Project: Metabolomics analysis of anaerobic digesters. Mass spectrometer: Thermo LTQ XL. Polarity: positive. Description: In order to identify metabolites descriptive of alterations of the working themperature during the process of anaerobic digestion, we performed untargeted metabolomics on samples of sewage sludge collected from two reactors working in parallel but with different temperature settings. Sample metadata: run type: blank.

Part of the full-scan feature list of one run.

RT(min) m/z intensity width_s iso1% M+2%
16.09 146.099 8.7e3 19 - -
16.10 165.109 1.8e5 27 - -
16.10 141.005 1.9e4 14 - -
16.10 277.104 1.1e4 39 - -
16.10 321.131 9.6e3 9 - -
16.12 193.143 9.4e3 13 - -
16.12 306.263 7.8e3 6 - -
16.12 286.122 7.2e3 7 - -
16.13 146.094 1.9e4 10 - -
16.13 358.368 8.3e3 9 - -
16.13 200.945 7.0e3 11 - -
16.15 164.106 6.6e4 17 - -
16.15 172.907 1.2e4 43 - -
16.15 207.159 1.1e4 16 - -
16.15 177.007 1.0e4 26 - -
16.15 81.044 5.8e3 9 - -
16.16 164.103 2.6e4 9 - -
16.16 243.287 1.5e4 19 - -
16.16 391.224 9.5e3 5 - -
16.16 301.984 8.7e3 12 - -
16.16 201.020 7.6e3 8 - -
16.18 159.999 1.8e4 13 - -
16.18 200.042 1.3e4 11 - -
16.18 198.483 1.1e4 12 - -
16.18 330.336 9.6e3 11 - -
16.18 258.972 9.3e3 5 - -
16.18 222.005 9.2e3 7 - -
16.18 109.076 7.7e3 7 - -
16.19 261.047 1.1e4 17 - -
16.19 237.969 5.6e3 5 - -
16.21 268.103 1.2e4 16 - -
16.22 77.071 2.5e4 45 - -
16.22 200.031 1.5e4 13 - -
16.22 218.974 1.0e4 8 - -
16.22 180.994 6.7e3 5 - -
16.24 114.091 2.0e4 21 - -
16.24 267.172 9.7e3 11 - -
16.24 164.094 6.3e3 6 - -
16.25 308.095 2.0e4 25 - -
16.25 98.964 6.8e3 10 - -
16.27 158.001 7.4e3 14 - -
16.27 124.087 6.7e3 10 - -
16.28 158.987 1.3e4 12 - -
16.28 326.068 1.2e4 12 - -
16.28 146.099 9.9e3 11 - -
16.28 168.122 9.8e3 33 - -
16.28 200.010 9.0e3 7 - -
16.28 223.005 6.6e3 8 - -
16.30 64.015 1.8e5 28 - -
16.30 90.526 1.3e4 8 - -
16.31 164.104 2.0e4 11 - -
16.31 163.133 8.0e3 10 - -
16.33 164.106 4.9e4 12 - -
16.33 158.985 2.1e4 19 - -
16.33 365.157 1.4e4 4 - -
16.33 114.893 1.1e4 49 - -
16.33 98.974 8.1e3 14 - -
16.34 139.990 1.2e4 20 - -
16.34 320.978 1.1e4 16 - -
16.34 274.274 8.9e3 9 - -
16.36 81.987 7.4e4 10 - -
16.36 118.086 4.2e4 4 - -
16.36 98.975 3.4e4 25 - -
16.36 200.028 2.4e4 22 - -
16.36 325.073 1.9e4 25 - -
16.36 170.129 1.7e4 9 - -
16.36 228.493 1.6e4 9 - -
16.36 109.076 1.3e4 8 - -
16.36 200.031 1.2e4 16 - -
16.36 503.376 1.0e4 5 - -
16.36 288.117 9.4e3 11 - -
16.36 107.055 8.5e3 9 - -
16.36 69.044 7.1e3 6 - -
16.36 411.322 7.0e3 9 - -
16.39 185.021 8.2e3 25 - -
16.40 120.966 2.0e4 9 - -
16.40 356.472 1.5e4 24 - -
16.42 114.091 1.7e4 35 - -
16.42 286.106 1.1e4 6 - -
16.42 193.143 1.0e4 20 - -
16.43 136.940 2.1e5 117 - -
16.43 165.109 1.8e5 5 - -
16.43 306.263 9.5e3 24 - -
16.43 195.122 8.5e3 7 - -
16.45 158.996 3.1e5 7 - -
16.45 98.000 1.2e4 16 - -
16.46 112.895 2.8e4 40 - -
16.46 176.139 2.5e4 18 - -
16.46 256.951 1.3e4 11 - -
16.46 124.087 9.1e3 12 - -
16.48 158.984 2.2e4 9 - -
16.48 344.167 1.3e4 43 - -
16.48 204.141 1.2e4 57 - -
16.48 512.929 9.0e3 10 - -
16.48 183.061 6.4e3 7 - -
16.49 200.018 3.2e4 4 - -
16.49 200.031 1.4e4 13 - -
16.49 330.336 1.1e4 24 - -
16.51 194.628 8.5e3 12 - -
16.54 165.109 1.8e5 4 - -
16.54 124.095 1.6e4 5 - -
16.54 243.287 1.2e4 10 - -
16.55 158.987 1.2e4 4 - -
16.55 83.060 8.9e3 12 - -
16.56 326.066 1.3e4 25 - -
16.58 200.018 2.9e4 10 - -
16.58 391.284 1.3e4 123 - -
16.58 286.120 1.2e4 5 - -
16.58 146.099 9.4e3 15 - -
16.58 274.274 9.2e3 12 - -
16.59 158.996 2.9e5 7 4 -
16.59 287.116 7.5e4 36 - -
16.59 200.019 3.1e4 9 - -
16.59 153.090 1.6e4 10 - -
16.59 109.076 1.3e4 8 - -
16.59 177.007 9.4e3 12 - -
16.61 165.965 1.5e4 25 - -
16.61 256.939 1.1e4 6 - -
16.61 358.367 7.9e3 12 - -
16.61 201.020 7.8e3 10 - -
16.61 139.987 6.6e3 14 - -
16.62 139.990 1.1e4 16 - -
16.62 139.992 7.9e3 8 - -
16.64 200.042 1.6e4 34 - -
16.64 406.202 7.9e3 6 - -
16.65 268.097 2.2e4 11 - -
16.65 307.488 1.9e4 13 - -
16.65 365.157 1.4e4 8 - -
16.67 165.109 1.6e5 11 7 -
16.67 155.154 1.1e4 9 - -
16.67 167.964 9.0e3 8 - -
16.68 98.975 2.4e4 4 - -
16.68 277.104 1.4e4 12 - -
16.68 267.171 1.3e4 9 - -
16.70 158.012 1.9e5 15 - -
16.70 90.525 1.5e4 18 - -
16.70 158.981 9.1e3 9 - -
16.73 167.110 7.9e3 12 - -
16.73 82.970 7.8e3 26 - -
16.74 183.061 7.3e3 18 - -
16.76 306.263 1.4e4 11 - -
16.77 81.520 1.1e4 9 - -
16.79 64.015 2.1e5 18 - -
16.79 165.109 1.6e5 7 11 -
16.79 287.116 8.6e4 6 - -
16.79 158.984 3.7e4 8 - -
16.79 204.995 2.6e4 21 - -
16.79 146.093 2.4e4 20 - -
16.79 384.083 2.3e4 6 - -
16.79 455.346 2.2e4 4 - -
16.79 411.321 2.0e4 8 - -
16.79 66.149 1.6e4 68 - -
16.79 72.879 1.6e4 4 - -
16.79 206.991 1.5e4 45 - -
16.79 267.171 1.4e4 6 - -
16.79 507.328 1.4e4 26 - -
16.79 321.131 1.3e4 28 - -
16.79 355.945 1.2e4 6 - -
16.79 261.047 1.2e4 15 - -
16.79 194.628 1.1e4 37 - -
16.79 131.162 1.1e4 4 - -
16.79 98.965 1.0e4 4 - -
16.80 256.951 1.7e4 8 - -
16.80 317.989 1.2e4 25 - -
16.80 146.095 1.2e4 4 - -
16.82 207.159 1.2e4 12 - -
16.82 109.076 9.8e3 12 - -
16.83 150.094 1.2e4 59 - -
16.83 167.964 1.0e4 21 - -
16.83 158.001 9.0e3 26 - -
16.83 82.970 7.8e3 5 - -
16.85 572.942 6.6e3 12 - -
16.86 158.012 1.6e5 62 - -
16.86 200.019 3.7e4 21 - -
16.86 139.990 9.7e3 14 - -
16.86 193.142 9.2e3 7 - -
16.86 200.014 8.7e3 9 - -
16.86 69.044 8.1e3 12 - -
16.86 503.376 7.4e3 18 - -
16.88 164.116 1.7e4 20 - -
16.88 143.994 7.5e3 6 - -
16.89 158.996 2.8e5 7 - -
16.89 183.047 1.7e4 7 - -
16.89 164.120 1.2e4 10 - -
16.89 232.929 1.1e4 47 - -
16.89 243.287 1.1e4 21 - -
16.89 356.472 8.7e3 8 - -
16.89 164.099 7.0e3 4 - -
16.91 144.982 6.2e4 244 - -
16.91 590.425 1.9e4 21 - -
16.91 326.067 1.5e4 13 - -
16.91 257.968 6.7e3 4 - -
16.92 158.981 8.3e3 11 - -
16.94 222.026 9.1e3 8 - -
16.94 165.050 7.1e3 4 - -
16.94 195.122 6.0e3 9 - -
16.95 200.015 1.1e4 12 - -
16.95 159.015 8.6e3 12 - -
16.96 153.089 1.2e4 21 - -
16.96 267.172 9.4e3 8 - -
16.96 256.946 9.2e3 16 - -
16.96 242.087 8.9e3 19 - -
16.96 114.894 5.4e3 8 - -
16.98 158.996 2.7e5 12 - -
16.98 117.113 2.0e4 8 - -
16.98 459.350 9.6e3 10 - -
16.99 268.097 2.1e4 17 - -
16.99 480.279 1.7e4 8 - -
16.99 183.061 1.4e4 12 - -
16.99 274.274 1.3e4 12 - -
16.99 568.331 9.7e3 70 - -
16.99 155.154 7.6e3 10 - -
17.01 120.966 2.8e4 17 - -
17.02 287.116 7.7e4 26 - -
17.02 219.037 1.7e4 18 - -
17.02 124.086 1.2e4 5 - -
17.02 172.152 7.5e3 13 - -
17.04 164.114 4.2e4 4 - -
17.04 286.106 1.1e4 16 - -
17.05 218.974 6.4e3 10 - -
17.07 286.122 1.2e4 10 - -
17.07 256.951 1.2e4 21 - -
17.07 330.897 1.1e4 21 - -
17.07 503.333 9.3e3 6 - -
17.07 207.158 8.5e3 8 - -
17.07 356.472 6.9e3 4 - -
17.08 165.109 1.7e5 33 7 -
17.08 98.975 2.3e4 17 - -
17.10 118.086 2.8e4 7 - -
17.10 307.488 2.1e4 19 - -
17.10 117.113 1.7e4 6 - -
17.10 98.000 4.9e3 4 - -
17.11 243.287 1.0e4 60 - -
17.11 326.067 1.0e4 13 - -
17.11 114.893 9.5e3 7 - -
17.13 185.021 9.4e3 9 - -
17.14 195.122 8.8e3 10 - -
17.16 191.022 1.0e4 46 - -
17.16 109.076 9.7e3 8 - -
17.16 199.180 8.7e3 5 - -
17.16 251.185 7.9e3 10 - -
17.17 146.094 9.5e3 5 - -
17.17 306.264 9.0e3 13 - -
17.17 411.321 8.9e3 6 - -
17.17 164.140 8.5e3 10 - -
17.17 655.381 7.4e3 15 - -
17.19 301.984 6.8e3 12 - -
17.20 146.980 2.7e4 51 - -
17.20 163.132 8.7e3 20 - -
17.20 158.000 6.5e3 6 - -
17.22 268.097 1.6e4 14 - -
17.23 358.012 1.3e4 41 - -
17.23 204.995 1.3e4 6 - -
17.23 199.941 8.6e3 16 - -
17.25 114.091 1.7e4 13 - -
17.25 199.001 1.4e4 34 - -
17.25 302.305 1.1e4 17 - -
17.25 391.224 1.0e4 19 - -
17.25 200.032 8.7e3 15 - -
17.25 503.375 8.4e3 21 - -
17.25 223.005 7.5e3 14 - -
17.25 181.978 7.3e3 12 - -
17.26 158.996 2.6e5 17 - -
17.26 325.072 1.7e4 12 - -
17.28 164.107 6.9e4 14 - -
17.28 98.975 3.0e4 6 - -
17.28 286.108 1.3e4 17 - -
17.28 286.120 1.2e4 23 - -
17.28 164.140 1.2e4 22 - -
17.28 356.472 8.7e3 10 - -
17.28 59.047 8.3e3 68 - -
17.31 158.985 2.1e4 8 - -
17.31 326.067 1.7e4 15 - -
17.31 104.107 1.7e4 10 - -
17.31 208.990 1.4e4 12 - -
17.31 358.368 1.2e4 18 - -
17.31 365.157 1.1e4 24 - -
17.32 124.094 3.0e4 95 - -
17.32 200.019 2.5e4 19 - -
17.32 176.139 2.2e4 24 - -
17.32 155.154 1.3e4 38 - -
17.32 242.087 1.2e4 17 - -
17.32 139.990 1.1e4 34 - -
17.34 64.015 1.6e5 47 - -
17.34 81.987 4.6e4 38 - -
17.34 168.122 1.6e4 8 - -
17.34 185.021 9.2e3 21 - -
17.34 98.965 6.6e3 7 - -
17.35 298.994 1.4e4 25 - -
17.35 79.991 9.2e3 10 - -
17.37 165.050 5.5e3 6 - -
17.38 117.113 1.8e4 15 - -
17.38 241.528 1.4e4 18 - -
17.40 98.975 2.2e4 13 - -
17.40 178.125 1.7e4 22 - -
17.40 104.107 1.2e4 9 - -
17.40 159.999 8.7e3 11 - -
17.40 406.202 6.1e3 16 - -
17.41 80.993 1.3e4 28 - -
17.41 193.143 9.8e3 27 - -
17.41 228.001 9.0e3 6 - -
17.43 150.094 1.1e4 13 - -
17.43 131.162 8.3e3 15 - -
17.46 166.114 1.0e4 12 - -
17.46 81.044 8.4e3 5 - -
17.47 256.951 1.1e4 25 - -
17.47 146.099 9.0e3 9 - -
17.47 90.525 6.0e3 6 - -
17.49 100.112 7.2e3 6 - -
17.49 105.042 7.0e3 8 - -
17.50 325.072 1.5e4 23 - -
17.52 59.059 3.5e4 5 - -
17.53 164.120 1.2e4 13 - -
17.53 289.113 8.2e3 10 - -
17.55 164.106 4.7e4 10 - -
17.55 164.124 6.3e3 6 - -
17.56 158.984 2.4e4 12 - -
17.56 321.131 1.2e4 37 - -
17.56 197.955 1.1e4 21 - -
17.56 167.964 1.1e4 14 - -
17.56 107.055 6.0e3 9 - -
17.58 419.276 1.3e4 34 - -
17.59 165.109 1.8e5 5 - -
17.59 77.071 2.4e4 38 - -
17.59 268.097 1.8e4 20 - -
17.59 200.029 1.4e4 12 - -
17.59 163.132 1.1e4 13 - -
17.61 112.895 3.1e4 40 - -
17.61 158.002 8.4e3 9 - -
17.61 307.488 7.8e3 8 - -
17.61 391.224 7.1e3 8 - -
17.61 277.104 6.4e3 5 - -
17.62 287.116 8.3e4 27 - -
17.62 200.042 1.1e4 12 - -
17.62 114.892 1.1e4 24 - -
17.62 507.328 1.1e4 6 - -
17.62 199.180 7.8e3 13 - -
17.65 158.996 2.4e5 14 - -
17.65 164.106 5.5e4 10 - -
17.65 200.019 1.6e4 8 - -
17.65 164.122 8.6e3 15 - -
17.65 223.005 7.8e3 11 - -
17.66 165.109 1.9e5 50 - -
17.66 120.966 1.5e4 11 - -
17.66 204.141 1.3e4 60 - -
17.66 146.099 9.5e3 13 - -
17.66 181.978 5.5e3 5 - -
17.68 287.116 7.5e4 4 12 -
17.68 112.896 2.3e4 12 - -
17.68 268.103 1.3e4 35 - -
17.68 306.263 1.0e4 15 - -
17.68 202.019 9.3e3 29 - -
17.69 325.072 1.1e4 6 - -
17.69 183.061 7.3e3 7 - -
17.71 98.975 2.7e4 20 - -
17.71 241.528 1.1e4 6 - -
17.71 109.076 8.8e3 10 - -
17.72 81.987 3.3e4 17 - -
17.74 157.999 7.6e3 11 - -
17.75 163.968 3.0e4 26 - -
17.75 256.952 1.4e4 17 - -
17.75 83.060 1.3e4 20 - -
17.75 507.328 1.1e4 7 - -
17.75 277.477 8.8e3 14 - -
17.75 163.132 8.8e3 21 - -
17.77 150.094 1.3e4 18 - -
17.77 358.367 1.1e4 48 - -
17.77 194.625 8.3e3 121 - -
17.78 164.113 4.1e4 8 - -
17.78 200.029 1.6e4 12 - -
17.78 167.110 6.6e3 9 - -
17.80 158.996 1.8e5 8 - -
17.80 200.027 2.4e4 13 - -
17.80 79.991 1.4e4 6 - -
17.80 288.118 1.3e4 7 - -
17.80 256.939 1.1e4 13 - -
17.80 139.991 1.1e4 9 - -
17.80 286.106 1.0e4 37 - -
17.80 242.087 9.6e3 10 - -
17.80 172.907 7.7e3 6 - -
17.80 72.879 7.7e3 15 - -
17.81 219.037 1.4e4 12 - -
17.81 344.167 1.3e4 14 - -
17.81 298.994 1.2e4 23 - -
17.81 200.042 1.0e4 26 - -
17.81 200.014 9.9e3 11 - -
17.81 411.321 8.8e3 7 - -
17.81 302.305 7.1e3 12 - -
17.83 200.018 2.3e4 18 - -
17.83 325.072 1.4e4 15 - -
17.83 278.955 1.3e4 16 - -
17.83 164.100 1.2e4 34 - -
17.83 274.274 1.0e4 32 - -
17.83 177.006 9.2e3 12 - -
17.84 138.938 1.8e4 21 - -
17.86 146.093 1.7e4 32 - -
17.87 197.955 8.7e3 9 - -
17.87 131.162 6.6e3 13 - -
17.89 199.180 1.1e4 17 - -
17.89 503.376 1.0e4 11 - -
